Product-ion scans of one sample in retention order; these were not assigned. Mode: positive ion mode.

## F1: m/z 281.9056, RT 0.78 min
Peak m/z	abundance %
139.046	13
164.028	9
201.888	16
227.880	18
228.889	11
237.875	14
241.878	14
245.893	18
246.900	11
263.905	100
274.083	4
280.156	35

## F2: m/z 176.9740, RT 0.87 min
Peak m/z	abundance %
97.004	27
123.963	44
125.001	76
153.951	44
154.962	53
155.001	37
158.004	100
159.963	47
165.041	50
176.976	94

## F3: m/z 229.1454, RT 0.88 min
Peak m/z	abundance %
95.083	76
113.963	100
116.067	49
158.118	69
182.979	47
215.066	97

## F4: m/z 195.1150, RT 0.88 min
Peak m/z	abundance %
89.080	74
101.061	38
107.062	51
136.087	45
140.964	72
158.965	38
175.996	18
176.981	100
184.021	53

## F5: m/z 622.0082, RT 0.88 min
Peak m/z	abundance %
207.981	50
243.930	38
244.925	37
248.976	32
252.985	33
254.921	52
265.943	28
268.983	29
287.948	38
289.949	34
290.925	49
296.944	41
307.889	35
309.952	43
331.979	32
334.931	38
353.954	32
383.813	44
389.176	65
393.959	46
394.949	41
413.974	100
455.989	68
457.977	41
475.993	74
540.007	30
543.907	51
565.083	30

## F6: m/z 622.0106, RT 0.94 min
Peak m/z	abundance %
185.943	39
227.923	33
243.936	47
246.971	24
267.936	62
268.981	17
269.939	42
272.932	41
291.941	55
311.938	32
328.955	45
329.950	41
337.286	16
345.133	19
371.967	57
393.967	34
395.964	23
415.903	46
415.981	46
455.983	35
459.821	51
477.978	43
524.746	30
527.006	31
540.000	100
558.008	51
579.980	35
580.084	34

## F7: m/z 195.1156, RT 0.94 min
Peak m/z	abundance %
89.058	26
95.046	27
133.086	41
158.971	6
165.998	26
168.057	13
170.954	24
176.979	100

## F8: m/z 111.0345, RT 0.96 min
Peak m/z	abundance %
88.022	100
91.883	7
95.021	55
100.035	52

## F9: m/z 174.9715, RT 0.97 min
Peak m/z	abundance %
90.975	100
156.139	75
156.974	98

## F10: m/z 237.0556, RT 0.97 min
Peak m/z	abundance %
120.088	30
173.049	19
187.878	28
189.044	35
191.057	100
209.066	64
215.805	6
217.936	20
219.052	94

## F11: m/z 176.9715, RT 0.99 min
Peak m/z	abundance %
130.016	72
140.967	100
143.017	58
157.967	43
159.965	82
161.061	53

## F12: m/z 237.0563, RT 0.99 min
Peak m/z	abundance %
90.027	6
153.092	32
163.035	33
171.030	27
191.055	41
191.070	28
207.046	12
209.064	15
219.056	100
220.059	20

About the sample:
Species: Homo sapiens
Acquired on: maXis
Study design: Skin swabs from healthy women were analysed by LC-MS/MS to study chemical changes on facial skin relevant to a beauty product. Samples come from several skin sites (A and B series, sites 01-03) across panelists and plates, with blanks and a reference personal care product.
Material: facial skin swab
Clinical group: healthy
Extract: ethanol-water 1:1
Method: C18 reverse phase, ESI positive, maXis
Study: Shiseido skin samples
Repository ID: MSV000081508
